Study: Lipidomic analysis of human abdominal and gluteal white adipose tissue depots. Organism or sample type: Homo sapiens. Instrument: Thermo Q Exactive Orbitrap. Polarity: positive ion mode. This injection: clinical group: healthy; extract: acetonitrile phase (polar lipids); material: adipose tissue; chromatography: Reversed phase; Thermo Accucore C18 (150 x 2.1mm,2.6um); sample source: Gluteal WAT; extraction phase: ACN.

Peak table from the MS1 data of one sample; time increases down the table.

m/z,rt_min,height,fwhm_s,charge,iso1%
478.845,7.55,8.0e4,192,-,-
642.533,7.55,6.4e4,66,-,-
746.565,7.55,5.0e4,16,-,-
267.232,7.55,4.8e4,32,-,-
563.823,7.55,4.6e4,16,-,-
302.145,7.59,1.1e5,190,-,-
412.854,7.59,6.9e4,125,-,-
496.510,7.59,5.8e4,48,-,-
448.392,7.64,5.9e5,11,1,34
431.353,7.64,2.1e5,11,-,-
449.357,7.64,1.9e5,40,-,-
427.379,7.64,1.4e5,29,-,-
556.365,7.64,1.2e5,21,-,-
752.524,7.64,9.6e4,13,-,-
472.438,7.64,8.9e4,32,-,-
311.258,7.64,8.6e4,237,-,-
764.546,7.64,6.4e4,13,-,-
349.061,7.64,5.0e4,45,-,-
373.901,7.64,4.9e4,13,-,-
444.406,7.68,9.3e4,29,-,-
561.320,7.68,7.2e4,21,-,-
558.403,7.68,5.5e4,77,-,-
614.820,7.68,5.5e4,27,-,-
725.522,7.68,5.5e4,40,-,-
396.908,7.68,4.4e4,27,-,-
661.529,7.73,3.9e5,13,1,37
778.540,7.73,2.7e5,21,1,50
470.421,7.73,1.1e5,53,-,-
483.379,7.73,5.8e4,40,-,-
514.410,7.73,5.3e4,35,-,-
506.422,7.77,2.5e5,37,1,36
425.364,7.77,2.0e5,50,1,29
307.191,7.77,1.2e5,74,-,-
414.432,7.82,2.5e5,32,1,27
551.504,7.82,5.7e4,56,-,-
514.877,7.82,5.6e4,43,-,-
770.853,7.82,5.1e4,37,-,-
877.806,7.82,5.0e4,37,-,-
520.334,7.82,4.5e4,27,-,-
263.165,7.82,4.3e4,27,-,-
461.364,7.86,4.3e5,37,-,-
790.560,7.86,1.6e5,16,1,55
626.537,7.86,1.2e5,272,1,41
337.274,7.86,5.7e4,13,-,-
463.320,7.86,4.3e4,16,-,-
687.545,7.90,1.6e5,21,1,44
499.321,7.90,1.1e5,32,-,-
352.358,7.90,8.7e4,35,-,-
424.203,7.90,4.6e4,19,-,-
451.231,7.95,2.1e5,166,-,-
337.236,7.95,5.6e4,42,-,-
479.263,7.95,5.4e4,48,-,-
860.598,7.95,5.0e4,21,-,-
358.151,7.95,4.1e4,13,-,-
552.548,7.99,1.2e5,11,-,-
431.919,7.99,4.8e4,42,-,-
808.514,8.04,3.8e5,13,-,-
351.100,8.04,1.4e5,243,-,-
317.116,8.04,6.5e4,88,-,-
560.873,8.04,6.0e4,56,-,-
345.264,8.04,5.8e4,61,-,-
854.571,8.08,4.1e5,13,1,51
802.597,8.08,1.7e5,45,1,52
490.402,8.08,1.3e5,13,-,-
644.494,8.08,6.1e4,133,-,-
453.399,8.08,4.8e4,35,-,-
327.217,8.08,4.6e4,35,-,-
663.455,8.08,4.5e4,29,-,-
804.555,8.13,4.6e5,32,1,52
545.382,8.13,1.5e5,21,-,-
568.459,8.13,1.1e5,19,-,-
283.227,8.13,6.0e4,128,-,-
439.817,8.13,5.9e4,88,-,-
655.572,8.13,5.8e4,104,-,-
726.625,8.13,5.7e4,61,-,-
315.254,8.13,5.7e4,104,-,-
859.534,8.17,5.6e5,11,1,61
903.505,8.17,4.0e5,11,-,-
530.443,8.17,3.5e5,16,1,34
997.502,8.17,1.8e5,11,-,-
558.474,8.17,9.3e4,21,-,-
342.374,8.17,7.2e4,194,-,-
509.325,8.17,5.4e4,75,-,-
408.286,8.17,5.1e4,13,-,-
258.207,8.17,5.1e4,40,-,-
325.201,8.17,5.0e4,35,-,-
271.154,8.17,5.0e4,24,-,-
686.183,8.22,3.8e5,13,1,63
355.070,8.22,1.5e5,16,-,-
834.530,8.22,1.2e5,24,-,-
758.571,8.22,6.1e4,29,-,-
911.660,8.22,5.9e4,16,-,-
562.568,8.26,3.1e5,13,1,40
762.544,8.26,1.3e5,19,-,-
421.336,8.26,6.2e4,90,-,-
395.289,8.26,5.9e4,106,-,-
734.498,8.30,3.9e5,13,1,40
467.318,8.30,3.0e5,16,-,-
462.362,8.30,2.7e5,16,-,-
299.111,8.30,1.5e5,374,-,-
